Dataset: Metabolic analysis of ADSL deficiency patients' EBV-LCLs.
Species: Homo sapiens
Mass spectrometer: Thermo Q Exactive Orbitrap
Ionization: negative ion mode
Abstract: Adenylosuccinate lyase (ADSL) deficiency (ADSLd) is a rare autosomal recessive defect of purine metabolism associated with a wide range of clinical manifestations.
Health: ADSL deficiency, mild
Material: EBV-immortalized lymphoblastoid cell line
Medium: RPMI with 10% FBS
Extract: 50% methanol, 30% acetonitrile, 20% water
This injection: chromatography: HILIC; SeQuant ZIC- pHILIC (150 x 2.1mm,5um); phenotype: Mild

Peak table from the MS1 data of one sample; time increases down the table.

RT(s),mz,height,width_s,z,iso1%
810,125.900,1.4e5,36,-,-
810,366.857,6.4e4,14,-,-
812,78.919,3.1e5,28,-,-
812,96.977,2.2e5,14,-,-
812,260.893,2.2e5,104,-,-
812,300.885,1.3e5,96,-,-
812,219.210,4.8e4,15,-,-
813,129.092,5.7e5,14,-,-
813,192.920,1.3e5,192,-,-
813,189.041,1.2e5,52,-,-
813,290.968,1.1e5,10,-,-
813,313.931,9.8e4,36,-,-
814,158.944,3.6e5,212,-,-
814,188.093,6.9e4,84,-,-
814,197.082,6.5e4,60,-,-
816,115.040,4.5e5,16,-,-
816,215.093,5.0e4,120,-,-
817,76.970,2.3e5,14,-,-
818,129.092,5.4e5,10,-,-
818,604.071,1.6e5,11,1,26
818,175.025,1.4e5,15,-,-
818,141.067,8.3e4,69,-,-
819,94.993,1.7e5,27,-,-
822,96.977,2.5e5,22,-,-
823,238.128,1.6e5,327,-,-
823,402.834,6.6e4,20,-,-
824,118.051,5.3e4,197,-,-
826,85.030,3.0e5,29,-,-
826,442.018,1.6e5,27,-,-
827,125.900,1.4e5,13,-,-
827,238.109,8.3e4,197,-,-
827,103.015,5.5e4,286,-,-
830,142.051,2.4e5,14,-,-
830,235.954,1.9e5,119,-,-
830,219.209,4.7e4,11,-,-
831,482.962,4.1e5,33,-,-
831,140.919,2.2e5,298,-,-
831,170.082,6.9e4,288,-,-
831,101.989,4.8e4,80,-,-
832,251.962,6.4e4,19,-,-
832,227.093,5.5e4,60,-,-
833,129.092,5.3e5,10,-,-
833,95.980,3.4e5,8,-,-
833,230.530,1.1e5,9,-,-
833,504.930,7.0e4,28,-,-
835,232.925,1.5e5,167,-,-
835,198.937,4.8e4,107,-,-
836,422.088,1.1e5,9,-,-
836,248.024,7.4e4,10,-,-
836,483.965,5.3e4,24,-,-
837,219.187,1.1e5,68,-,-
838,129.092,5.5e5,14,-,-
838,224.916,3.5e5,157,-,-
838,118.952,2.0e5,70,-,-
838,94.993,1.8e5,14,-,-
840,173.082,8.1e4,338,-,-
842,76.970,2.2e5,24,-,-
844,98.025,3.7e5,5,-,-
844,80.012,3.6e5,9,-,-
844,87.009,3.4e5,24,-,-
844,264.909,2.0e5,152,-,-
844,258.892,1.1e5,148,-,-
845,142.051,2.3e5,17,-,-
846,95.980,3.4e5,12,-,-
846,96.977,2.5e5,17,-,-
846,94.993,2.1e5,18,-,-
846,125.900,1.2e5,12,-,-
847,579.028,1.5e5,10,-,-
849,96.978,2.2e5,8,-,-
849,199.061,5.9e4,107,-,-
849,159.030,5.2e4,51,-,-
850,144.975,6.7e5,29,-,-
850,115.040,4.5e5,29,-,-
850,120.046,5.8e4,86,-,-
851,123.902,3.5e5,28,-,-
851,242.104,4.7e4,27,-,-
853,125.900,1.2e5,9,-,-
854,129.092,5.4e5,9,-,-
855,266.741,5.2e4,83,-,-
856,371.067,4.8e4,61,-,-
858,85.030,2.7e5,9,-,-
858,330.881,1.0e5,144,-,-
858,127.015,5.1e4,6,-,-
860,95.980,3.5e5,20,-,-
863,87.009,2.6e5,5,-,-
864,98.025,3.7e5,10,-,-
864,85.030,3.0e5,8,-,-
864,80.917,2.8e5,5,-,-
865,129.092,5.4e5,9,-,-
865,125.900,1.0e5,12,-,-
867,481.978,6.0e4,46,-,-
869,114.056,4.0e5,13,-,-
869,117.929,3.5e5,37,1,7
870,76.970,2.6e5,45,-,-
870,143.916,1.9e5,64,-,-
870,131.083,1.1e5,17,-,-
872,80.917,3.4e5,12,-,-
872,78.919,3.1e5,29,-,-
873,129.092,5.2e5,8,-,-
873,122.994,6.1e4,24,-,-
878,75.009,2.0e5,59,-,-
878,125.900,1.1e5,20,-,-
879,115.040,4.6e5,28,1,6
879,87.009,2.9e5,24,-,-
879,183.078,7.0e4,45,-,-
881,144.975,7.0e5,13,-,-
881,102.056,6.7e5,9,1,6
881,98.025,4.0e5,20,-,-
881,80.917,2.9e5,5,-,-
881,199.098,6.0e4,209,-,-
882,272.884,5.2e5,136,-,-
882,192.911,3.5e5,29,-,-
882,114.934,3.1e5,5,-,-
882,134.895,2.8e5,5,-,-
882,196.903,2.8e5,13,-,-
882,142.917,2.3e5,154,-,-
882,99.926,2.0e5,5,-,-
882,118.927,1.6e5,6,-,-
882,273.883,1.1e5,96,-,-
883,219.186,9.4e4,15,-,-
885,129.092,5.5e5,11,-,-
885,94.993,2.9e5,27,-,-
885,154.947,2.1e5,220,-,-
885,173.957,1.7e5,217,-,-
885,209.009,5.6e4,13,-,-
886,338.989,6.2e4,61,-,-
887,219.144,5.2e4,37,-,-
888,85.030,3.3e5,24,-,-
891,302.052,3.3e5,10,-,-
891,159.528,9.7e4,9,-,-
891,342.045,8.0e4,9,-,-
891,216.051,6.0e4,12,-,-
892,80.917,3.9e5,25,-,-
892,94.993,3.4e5,9,-,-
893,144.975,6.7e5,14,-,-
893,102.056,6.0e5,10,-,-
893,123.902,3.3e5,33,-,-
893,87.009,3.1e5,5,-,-
893,125.061,4.8e4,83,-,-
895,105.936,5.2e5,46,-,-
895,125.900,1.1e5,19,-,-
899,129.092,5.4e5,13,-,-
899,76.970,2.0e5,6,-,-
900,78.919,3.0e5,14,-,-
900,96.977,2.8e5,32,-,-
900,174.955,1.2e5,194,-,-
900,123.946,5.9e4,8,-,-
901,85.030,2.7e5,13,-,-
901,78.959,2.7e5,13,-,-
901,125.900,1.1e5,22,-,-
901,521.984,5.9e4,50,-,-
902,144.975,6.5e5,9,-,-
905,126.905,1.5e5,329,-,-
906,115.040,4.0e5,6,-,-
906,280.874,7.8e4,204,-,-
907,85.030,2.8e5,8,-,-
909,94.993,3.1e5,15,-,-
909,78.919,3.1e5,6,-,-
910,346.845,9.2e4,170,-,-
911,78.959,2.4e5,24,-,-
911,100.041,2.4e5,559,-,-
913,95.980,3.6e5,43,-,-
914,125.900,1.1e5,18,-,-
915,123.902,3.5e5,15,-,-
916,98.025,3.6e5,6,-,-
916,87.009,2.8e5,23,-,-
918,144.976,6.9e5,34,-,-
918,129.092,5.3e5,11,-,-
918,73.030,3.8e5,42,-,-
919,78.919,2.9e5,23,-,-
922,80.917,2.9e5,6,-,-
922,76.970,2.0e5,6,-,-
923,129.092,5.3e5,11,-,-
923,94.993,3.9e5,6,-,-
923,145.098,1.8e5,14,-,-
924,105.936,5.6e5,9,-,-
924,87.009,2.8e5,32,-,-
928,146.966,3.6e5,86,-,-
928,96.977,2.4e5,10,-,-
928,76.970,2.0e5,10,-,-
928,125.900,1.1e5,9,-,-
928,83.036,9.0e4,261,-,-
929,98.025,3.6e5,18,-,-
929,240.144,6.4e4,209,-,-
930,80.917,3.1e5,10,-,-
930,123.947,2.3e5,8,-,-
930,187.906,1.1e5,8,-,-
934,94.993,4.0e5,13,-,-
937,123.947,2.0e5,8,-,-
937,126.056,6.7e4,299,-,-
939,78.919,2.5e5,18,-,-
941,129.092,5.1e5,10,-,-
941,78.959,1.9e5,103,-,-
941,219.164,9.3e4,170,-,-
941,219.167,7.8e4,25,-,-
942,196.867,8.1e4,47,-,-
943,105.936,5.7e5,37,-,-
943,115.040,4.1e5,18,-,-
943,123.902,3.5e5,107,-,-
944,125.900,1.3e5,9,-,-
944,219.185,7.5e4,34,-,-
946,76.970,2.1e5,33,-,-
946,174.102,5.6e4,13,-,-
947,239.140,4.0e5,304,-,-
947,95.980,3.7e5,16,-,-
947,195.086,2.5e5,14,-,-
947,178.815,2.2e5,5,-,-
947,164.035,1.7e5,277,-,-
947,193.072,9.1e4,104,-,-
947,180.813,8.4e4,19,-,-
947,132.868,8.2e4,5,-,-
947,229.062,5.0e4,11,-,-
948,115.040,3.8e5,6,-,-
948,131.083,3.6e5,13,-,-
948,96.977,2.5e5,18,-,-
949,129.092,4.8e5,8,-,-
949,301.051,5.5e4,14,-,-
949,170.102,4.9e4,62,-,-
951,235.079,6.0e4,15,-,-
953,102.056,6.0e5,14,-,-
953,87.009,2.8e5,43,-,-
953,125.900,1.4e5,11,-,-
955,238.892,1.2e5,13,-,-
955,122.994,5.2e4,16,-,-
956,144.976,7.0e5,20,-,-
956,75.009,1.9e5,120,-,-
956,98.967,1.8e5,291,-,-
957,115.040,4.0e5,27,-,-
957,85.030,2.8e5,14,-,-
957,80.917,2.7e5,6,-,-
960,102.056,6.2e5,22,-,-
960,73.030,3.8e5,18,-,-
961,222.765,2.1e5,13,-,-
961,176.817,1.6e5,13,-,-
961,224.763,1.6e5,13,-,-
961,220.767,9.9e4,23,-,-
962,116.935,5.1e4,108,-,-
963,80.012,3.1e5,28,-,-
963,80.917,3.0e5,8,-,-
965,78.919,2.9e5,24,-,-
966,94.993,5.1e5,33,-,-
966,85.030,2.6e5,23,-,-
967,105.936,5.0e5,6,-,-
967,96.977,2.4e5,34,-,-
967,125.900,1.1e5,15,-,-
971,73.030,3.6e5,13,-,-
971,80.917,3.1e5,9,-,-
971,123.947,2.6e5,8,-,-
971,76.970,2.0e5,38,-,-
971,196.903,1.8e5,5,-,-
971,144.916,1.0e5,5,-,-
971,118.927,8.6e4,5,-,-
971,103.920,6.2e4,20,-,-
971,196.910,5.2e4,13,-,-
972,158.851,5.3e4,28,-,-
976,318.858,2.5e5,13,-,-
979,158.925,5.1e4,10,-,-
980,102.056,5.5e5,14,-,-
980,94.993,5.2e5,14,-,-
980,125.900,1.1e5,27,-,-
981,80.917,3.1e5,14,-,-
984,78.919,2.8e5,9,-,-
984,219.142,5.5e4,41,-,-
985,73.030,3.8e5,13,-,-
985,219.187,9.0e4,81,-,-
986,180.813,9.1e4,36,-,-
986,160.849,6.5e4,58,-,-
988,132.868,6.7e4,19,-,-
989,78.919,3.2e5,27,-,-
989,142.917,2.2e5,120,-,-
989,219.207,5.3e4,70,-,-
990,85.030,2.8e5,10,-,-
990,183.103,5.0e4,19,-,-
993,102.056,5.8e5,8,-,-
993,80.917,3.2e5,10,-,-
994,85.030,2.8e5,41,-,-
995,123.947,1.2e5,6,-,-
995,293.176,1.1e5,286,-,-
997,115.040,4.3e5,22,1,8
1000,129.092,5.2e5,31,-,-
1000,73.030,3.7e5,23,-,-
1000,80.917,3.3e5,11,-,-
1002,99.926,4.1e5,5,-,-
1002,117.929,3.9e5,5,-,-
1002,80.012,3.4e5,22,-,-
1002,114.934,1.7e5,5,-,-
1002,144.916,1.6e5,6,-,-
1002,187.906,1.3e5,5,-,-
1002,118.927,9.1e4,6,-,-
1003,102.056,6.1e5,10,-,-
1003,115.040,3.9e5,10,-,-
1004,125.900,9.7e4,36,-,-
1007,95.980,3.2e5,41,-,-
1007,80.012,3.0e5,5,-,-
1008,96.978,2.3e5,20,-,-
1008,74.994,1.6e5,265,-,-
1009,98.025,3.4e5,32,-,-
1010,76.970,2.0e5,30,-,-
1010,255.901,4.7e4,76,-,-
1012,235.905,4.8e4,19,-,-
1014,102.056,5.8e5,5,-,-
1014,115.040,4.2e5,33,-,-
1014,99.009,7.2e4,46,-,-
1016,129.092,5.1e5,17,-,-
1017,94.993,5.8e5,5,-,-
1018,219.166,6.3e4,6,-,-
1021,98.025,3.6e5,164,-,-
1021,78.919,2.6e5,13,-,-
1022,116.935,5.2e4,75,-,-
1023,102.056,5.8e5,17,-,-
1023,80.917,3.1e5,8,-,-
1024,288.887,7.0e4,111,-,-
1027,123.947,1.4e5,8,-,-
1028,320.875,4.9e4,50,-,-
1030,129.092,5.2e5,5,-,-
1031,73.030,3.9e5,27,-,-
1033,96.978,2.3e5,72,-,-
1033,171.032,5.4e4,50,-,-
1035,80.917,3.0e5,14,-,-
1035,95.980,2.8e5,5,-,-
1036,102.056,5.3e5,8,-,-
1036,85.030,2.7e5,13,-,-
1036,125.900,1.1e5,15,-,-
1036,172.970,7.1e4,161,-,-
1037,105.936,5.5e5,53,-,-
1040,129.092,4.7e5,11,-,-
1040,95.980,2.9e5,19,-,-
1041,361.865,5.5e4,8,-,-
1042,80.012,4.1e5,36,-,-
1044,94.993,6.6e5,19,-,-
1044,115.004,7.5e4,14,-,-
1045,122.994,4.7e4,20,-,-
1046,125.900,1.3e5,19,-,-
1046,224.763,6.2e4,45,-,-
1047,142.917,1.7e5,17,-,-
1049,80.012,3.9e5,6,-,-
1050,219.187,8.5e4,50,-,-
1055,129.092,5.1e5,18,-,-
1055,78.919,2.6e5,15,-,-
1056,73.030,3.8e5,27,-,-
1056,142.051,2.1e5,20,-,-
1056,118.009,5.8e4,90,-,-
1056,308.883,4.9e4,65,-,-
1058,122.968,3.0e5,57,-,-
1059,102.056,5.6e5,10,-,-
1059,134.961,2.2e5,275,-,-
1060,95.980,2.8e5,72,-,-
1060,78.919,2.4e5,18,-,-
1060,125.900,1.2e5,17,-,-
1064,341.869,7.0e4,9,-,-
1064,100.982,4.7e4,67,-,-
1066,129.092,4.9e5,8,-,-
1066,426.839,4.8e4,6,-,-
1068,500.816,8.9e4,56,-,-
1068,114.938,7.5e4,153,-,-
1069,76.970,1.8e5,25,-,-
1069,670.756,5.3e4,8,-,-
1069,376.866,5.1e4,9,-,-
1070,102.056,5.4e5,8,-,-
1072,96.988,2.9e5,6,-,-
1072,125.900,1.7e5,13,-,-
1072,397.860,1.3e5,11,-,-
1072,101.981,9.5e4,60,-,-
1072,450.842,8.8e4,13,-,-
1072,219.165,7.5e4,14,-,-
1072,111.009,5.2e4,25,-,-
1073,94.993,7.0e5,11,-,-
1073,356.885,6.0e4,14,-,-
1073,523.820,5.0e4,9,-,-
1074,75.009,1.8e5,77,-,-
1074,99.009,7.8e4,48,-,-
1075,364.874,1.6e5,19,-,-
1075,100.982,1.6e5,13,-,-
1075,125.900,1.4e5,11,-,-
1075,100.975,1.1e5,5,-,-
1075,556.806,7.0e4,15,-,-
1075,200.933,5.8e4,32,-,-
1075,114.952,4.9e4,109,-,-
1077,140.966,1.6e5,42,-,-
1078,84.991,4.8e5,8,-,-
1078,134.986,1.5e5,35,-,-
1078,738.758,8.3e4,11,-,-
1078,100.999,5.5e4,13,-,-
1079,115.040,4.1e5,81,-,-
1079,180.958,2.4e5,25,-,-
1079,100.995,1.2e5,6,-,-
1079,123.946,1.0e5,6,-,-
1079,206.047,8.6e4,18,-,-
1079,158.976,5.1e4,33,-,-
1080,100.976,2.2e5,9,-,-
1080,196.936,2.0e5,27,-,-
1080,162.939,1.5e5,9,-,-
1080,184.959,1.1e5,8,-,-
1080,130.964,8.9e4,6,-,-
1080,228.895,7.3e4,14,-,-
1082,100.997,2.0e5,10,-,-
1082,85.986,9.7e4,10,-,-
1082,332.901,6.2e4,19,-,-
1083,91.040,3.4e5,570,-,-
1083,559.815,2.6e5,19,-,-
